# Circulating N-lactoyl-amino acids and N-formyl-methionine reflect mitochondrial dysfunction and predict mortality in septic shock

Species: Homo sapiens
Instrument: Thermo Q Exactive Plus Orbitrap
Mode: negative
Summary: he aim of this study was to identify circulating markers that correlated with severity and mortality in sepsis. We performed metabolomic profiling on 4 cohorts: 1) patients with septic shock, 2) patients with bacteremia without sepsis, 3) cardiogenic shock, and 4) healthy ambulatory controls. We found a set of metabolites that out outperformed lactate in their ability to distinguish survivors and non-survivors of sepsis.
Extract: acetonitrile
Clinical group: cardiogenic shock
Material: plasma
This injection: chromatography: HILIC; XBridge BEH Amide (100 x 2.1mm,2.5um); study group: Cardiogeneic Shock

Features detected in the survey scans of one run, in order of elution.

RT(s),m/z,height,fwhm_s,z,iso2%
443,174.041,9.3e4,119,-,-
443,345.015,6.3e4,66,-,-
443,105.019,5.3e4,107,-,-
445,344.959,5.1e4,59,-,-
445,446.964,4.0e4,51,-,-
445,261.146,3.6e4,13,-,-
446,260.125,5.0e4,15,-,-
446,274.141,4.1e4,12,-,-
450,204.913,4.2e4,70,-,-
450,665.215,4.1e4,6,-,-
452,201.136,4.8e5,11,1,-
452,223.118,6.0e4,11,-,-
452,193.035,5.7e4,96,-,-
454,283.139,6.2e4,10,-,-
455,82.954,8.9e4,95,-,-
456,139.026,5.2e4,96,-,-
457,196.984,5.2e4,63,-,-
457,216.919,3.7e4,103,-,-
459,180.952,3.9e4,127,-,-
460,411.043,5.1e4,114,-,-
461,220.945,1.1e5,70,-,-
461,302.948,5.7e4,66,-,-
461,114.980,5.6e4,302,-,-
463,183.016,9.4e4,98,-,-
463,98.949,9.1e4,94,-,-
464,167.021,5.8e5,76,-,-
469,262.955,1.0e5,70,-,-
469,160.025,5.2e4,90,-,-
470,310.979,3.8e4,102,-,-
472,320.914,3.7e4,44,-,-
473,200.955,5.7e4,59,-,-
474,298.932,1.4e5,44,-,-
474,118.952,5.9e4,54,-,-
475,78.959,5.7e5,220,-,-
475,282.958,2.5e5,55,-,-
475,200.986,1.0e5,47,-,-
475,380.935,6.6e4,49,-,-
477,260.976,2.4e5,55,-,-
477,364.961,1.1e5,56,-,-
478,187.120,4.4e4,13,-,-
482,213.086,1.5e5,11,-,-
483,195.086,2.0e5,14,-,-
483,327.176,7.8e4,9,-,-
483,359.093,5.7e4,10,-,-
483,216.135,5.3e4,12,-,-
483,419.114,4.0e4,14,-,-
483,397.048,3.6e4,10,-,-
484,255.108,5.9e5,15,1,-
484,293.063,2.4e5,15,-,-
484,305.048,2.2e5,22,-,-
484,271.082,1.5e5,16,-,-
484,277.089,1.3e5,14,-,-
484,337.111,1.3e5,15,-,-
484,369.198,1.1e5,11,-,-
484,375.067,1.1e5,14,-,-
484,174.102,5.8e4,12,-,-
484,156.078,5.6e4,12,-,-
484,347.216,4.7e4,10,-,-
484,391.041,4.7e4,17,-,-
484,413.023,4.3e4,15,-,-
484,285.155,3.6e4,9,-,-
484,178.060,3.5e4,16,-,-
486,171.075,5.0e4,24,-,-
486,95.980,3.8e4,243,-,-
487,107.046,1.3e5,90,-,-
488,189.125,1.0e5,10,-,-
489,154.062,4.2e5,26,-,-
489,341.192,1.0e5,11,-,-
489,299.170,9.0e4,19,-,-
489,313.089,7.4e4,11,-,-
489,104.036,7.0e4,96,-,-
489,251.042,6.0e4,31,-,-
489,118.051,5.8e4,90,-,-
489,331.100,4.0e4,12,-,-
489,230.076,3.6e4,14,-,-
490,319.063,6.3e5,14,1,6
490,146.102,6.1e5,12,1,-
490,159.114,3.0e5,9,-,-
490,185.091,1.7e5,15,-,-
490,177.040,4.3e4,455,-,-
490,309.105,4.2e4,15,-,-
490,325.162,4.0e4,15,-,-
490,115.921,3.8e4,12,-,-
492,247.166,1.1e5,10,-,-
492,229.081,4.9e4,17,-,-
493,313.186,1.4e5,14,-,-
493,347.060,8.6e4,17,-,-
493,243.075,3.7e4,16,-,-
493,178.072,3.6e4,21,-,-
494,227.101,2.3e5,25,1,-
494,265.057,2.0e5,17,-,-
494,267.094,8.4e4,16,-,-
494,385.016,5.2e4,16,-,-
494,433.026,3.6e4,77,-,-
502,191.012,1.0e5,33,-,-
508,216.929,1.4e5,288,-,-
514,173.130,5.2e4,12,-,-
517,194.946,1.0e5,301,-,-
523,344.959,3.7e4,204,-,-
532,191.110,4.3e4,13,-,-
536,191.011,1.5e5,52,-,-
537,88.988,2.8e5,139,-,-
539,463.954,1.6e5,65,-,-
539,200.986,1.5e5,135,-,-
539,485.936,7.3e4,68,-,-
539,465.991,5.9e4,60,-,-
539,344.023,3.5e4,49,-,-
540,425.998,1.9e5,68,-,-
540,293.998,4.7e4,52,-,-
540,543.968,3.9e4,72,-,-
540,561.931,3.8e4,43,-,-
541,342.000,7.5e5,55,1,-
541,190.036,2.0e5,72,-,-
541,294.994,1.6e5,60,-,-
541,461.965,8.2e4,67,1,-
541,508.001,7.5e4,58,-,-
541,710.979,4.3e4,40,-,-
541,314.906,4.2e4,243,-,-
542,583.913,4.6e4,68,-,-
545,343.973,8.6e4,52,-,-
545,191.109,5.8e4,13,-,-
545,688.997,4.1e4,29,-,-
547,300.005,4.7e4,47,-,-
549,344.017,8.9e4,58,-,-
549,344.013,6.6e4,50,-,-
550,176.936,4.9e4,316,-,-
550,372.971,3.8e4,59,-,-
551,320.914,3.5e4,229,-,-
553,346.000,2.4e5,54,-,-
553,567.939,4.4e4,65,-,-
555,276.950,4.1e4,238,-,-
558,116.929,1.0e6,70,-,-
564,96.960,2.3e5,148,-,-
564,191.011,1.3e5,44,-,-
568,116.929,1.1e6,18,-,-
569,191.013,8.4e4,10,-,-
578,191.108,4.0e4,27,-,-
594,256.950,5.8e4,267,-,-
596,122.025,6.3e4,21,-,-
598,178.973,5.9e5,287,-,-
599,89.025,9.3e5,109,-,-
604,198.918,4.5e4,256,-,-
619,122.025,6.3e4,38,-,-
619,278.932,5.8e4,244,-,-
620,364.961,9.0e4,241,-,-
632,278.001,4.4e4,110,-,-
636,247.990,5.4e4,195,-,-
638,91.030,1.9e5,102,-,-
642,78.959,4.4e5,21,-,-
654,345.015,5.0e4,241,-,-
664,223.020,1.8e5,379,-,-
666,360.935,4.4e4,213,-,-
667,122.025,5.5e4,5,-,-
668,380.935,6.1e4,236,-,-
672,78.959,4.4e5,125,-,-
681,191.011,4.9e4,46,-,-
684,92.035,8.1e5,367,-,-
684,117.929,1.9e5,219,-,-
684,192.911,1.1e5,110,-,-
684,191.013,4.5e4,13,-,-
685,195.906,3.4e5,108,-,-
689,272.883,3.2e5,105,-,-
692,114.934,8.2e4,214,-,-
694,305.023,8.6e4,303,-,-
694,196.903,8.3e4,109,-,-
694,118.927,4.8e4,226,-,-
696,350.861,6.0e4,100,-,-
696,246.950,5.5e4,255,-,-
701,274.881,3.5e4,92,-,-
702,252.924,1.3e5,241,-,-
705,174.947,3.9e5,330,-,-
705,273.883,6.6e4,102,-,-
705,236.953,5.7e4,204,-,-
706,234.914,6.9e4,250,-,-
708,191.011,4.9e4,85,-,-
726,99.926,7.6e4,340,-,-
731,191.013,3.6e4,59,-,-
736,89.025,9.7e5,90,-,-
736,143.916,2.1e5,216,-,-
738,91.030,1.3e5,16,-,-
748,173.957,3.8e5,289,-,-
748,91.030,1.2e5,8,-,-
751,119.035,5.4e5,24,-,-
760,91.030,1.2e5,13,-,-
762,89.025,9.2e5,46,-,-
763,173.957,4.0e5,12,-,-
772,173.957,4.1e5,7,-,-
777,91.030,1.2e5,16,-,-
779,173.957,4.5e5,12,-,-
791,91.030,1.1e5,17,-,-
792,173.957,4.6e5,11,-,-
800,91.030,1.2e5,9,-,-
813,89.025,8.9e5,36,-,-
824,172.951,4.5e4,69,-,-
825,135.030,9.8e4,11,-,-
828,166.984,6.1e5,299,-,-
829,173.957,5.8e5,34,-,-
830,255.881,6.2e4,173,-,-
835,135.030,8.5e4,69,-,-
838,173.957,6.2e5,9,-,-
841,292.946,2.8e5,143,-,-
841,274.891,3.6e4,129,-,-
842,351.869,4.4e4,124,-,-
846,273.891,1.6e5,166,-,-
847,293.176,4.1e5,9,1,-
847,467.141,7.0e4,9,1,-
849,364.889,4.3e4,121,-,-
850,220.971,1.2e5,96,-,-
850,185.155,3.6e4,5,-,-
850,195.913,3.6e4,176,-,-
851,286.912,2.3e5,143,-,-
851,316.979,3.7e4,76,-,-
853,91.030,3.9e5,8,-,-
853,234.976,2.9e5,92,1,34
853,240.871,2.3e5,10,-,-
853,265.148,1.6e5,5,-,-
853,238.870,1.6e5,10,-,-
853,237.871,1.6e5,10,-,-
853,234.872,1.4e5,10,-,-
853,227.202,1.3e5,7,-,-
853,236.870,9.6e4,10,-,-
853,242.873,9.3e4,10,-,-
853,72.993,9.1e4,498,-,-
853,239.871,8.5e4,9,-,-
853,268.942,6.4e4,9,-,-
853,162.893,6.2e4,10,-,-
853,132.868,5.9e4,8,-,-
853,271.228,4.4e4,4,-,-
853,231.978,4.2e4,8,-,-
853,318.848,4.1e4,10,-,-
853,217.003,4.0e4,24,-,-
853,160.893,3.7e4,12,-,-
853,159.894,3.5e4,12,-,-
854,325.184,2.2e5,5,-,-
854,311.169,1.7e5,5,-,-
854,241.217,7.6e4,5,-,-
854,222.968,5.1e4,100,-,-
854,297.243,4.7e4,5,-,-
854,246.958,4.4e4,156,-,-
854,299.259,4.2e4,5,-,-
855,106.041,1.6e5,23,-,-
855,120.057,1.0e5,14,-,-
855,233.978,9.4e4,148,-,-
855,339.200,8.1e4,5,-,-
855,144.057,7.9e4,13,-,-
855,281.249,7.8e4,7,-,-
855,116.025,7.7e4,12,-,-
855,122.025,7.7e4,199,-,-
855,132.057,7.3e4,16,-,-
855,269.249,5.6e4,5,-,-
857,283.264,1.1e6,8,1,-
857,352.213,1.2e5,8,1,-
857,130.041,1.1e5,10,-,-
857,235.121,5.9e4,7,-,-
857,292.192,4.7e4,8,-,-
857,221.155,4.0e4,9,-,-
858,142.041,8.2e4,10,-,-
858,168.981,7.7e4,89,-,-
858,134.047,7.2e4,29,-,-
858,229.002,4.7e4,90,-,-
858,156.057,3.9e4,10,-,-
858,214.969,3.7e4,137,-,-
859,119.035,6.8e5,69,-,-
862,173.957,7.4e5,26,-,-
862,228.005,6.0e4,72,-,-
863,391.289,7.8e4,9,-,-
864,227.005,6.5e5,112,-,-
864,304.928,1.5e5,100,-,-
864,167.983,1.2e5,76,-,-
864,293.945,4.3e4,122,-,-
866,285.989,7.4e4,55,-,-
866,74.025,7.0e4,10,-,-
866,172.950,5.7e4,46,-,-
866,328.984,4.9e4,33,-,-
870,181.009,4.0e5,52,1,-
870,246.981,1.9e5,26,-,-
870,329.030,6.3e4,39,-,-
870,336.964,5.9e4,52,-,-
870,226.951,4.3e4,113,-,-
870,330.990,3.8e4,38,-,-
871,232.979,9.5e5,187,-,-
871,232.925,8.6e5,151,-,-
871,244.961,1.3e5,127,-,-
871,262.955,7.6e4,51,-,-
871,196.984,4.0e4,55,-,-
872,172.964,4.7e4,65,-,-
876,286.974,4.3e4,29,-,-
877,184.994,5.2e4,78,-,-
879,101.061,9.6e5,508,-,-
879,248.987,1.0e5,55,-,-
879,74.025,6.8e4,13,-,-
880,350.861,4.3e4,56,-,-
884,374.328,7.7e4,10,-,-
885,174.955,5.3e5,140,-,-
885,316.045,1.0e5,49,-,-
885,234.922,8.6e4,139,-,-
885,313.053,8.5e4,38,-,-
885,348.935,8.0e4,33,-,-
885,164.012,3.8e4,27,-,-
886,198.991,8.1e4,59,-,-
886,334.939,6.4e4,51,-,-
886,274.881,4.6e4,48,-,-
886,294.888,4.1e4,72,-,-
888,276.943,5.0e4,56,-,-
889,315.042,9.8e5,42,-,-
889,173.957,8.1e5,44,1,-
889,254.961,3.2e5,57,-,-
889,292.892,3.0e5,84,-,-
889,233.924,1.3e5,133,-,-
889,250.982,1.1e5,92,-,-
889,209.934,1.1e5,80,-,-
889,288.909,1.1e5,123,-,-
889,311.902,8.4e4,106,-,-
889,257.016,8.1e4,67,-,-
889,293.891,6.1e4,70,-,-
889,270.935,5.0e4,56,-,-
889,381.977,3.5e4,56,-,-
890,210.932,4.4e5,117,-,-
890,310.902,4.2e5,111,-,-
890,256.961,1.7e5,57,-,-
890,237.871,1.2e5,12,-,-
890,197.994,1.1e5,60,-,-
890,234.872,1.1e5,14,-,-
890,370.869,7.4e4,125,1,21
890,242.873,7.0e4,17,-,-
890,156.944,6.9e4,76,-,-
890,360.935,6.5e4,42,-,-
890,312.899,6.4e4,80,-,-
890,414.876,5.5e4,23,1,-
890,396.865,5.4e4,33,-,-
890,474.843,5.3e4,26,-,-
890,318.848,4.5e4,18,-,-
890,162.893,4.3e4,17,-,-
892,154.947,1.0e6,123,-,-
892,178.984,4.7e4,49,-,-
893,172.966,6.0e4,134,-,-
893,252.979,4.9e4,84,-,-
893,211.931,4.2e4,43,-,-
893,287.912,4.0e4,125,-,-
894,418.902,1.4e5,40,-,-
896,155.947,1.1e5,99,1,-
896,136.936,3.7e4,105,-,-
897,278.997,4.3e4,50,-,-
899,270.943,4.3e4,55,-,-
901,337.898,1.1e5,42,-,-
901,122.025,7.1e4,42,-,-
901,314.929,6.0e4,61,-,-
901,440.885,3.9e4,42,-,-
924,74.025,7.7e4,46,-,-
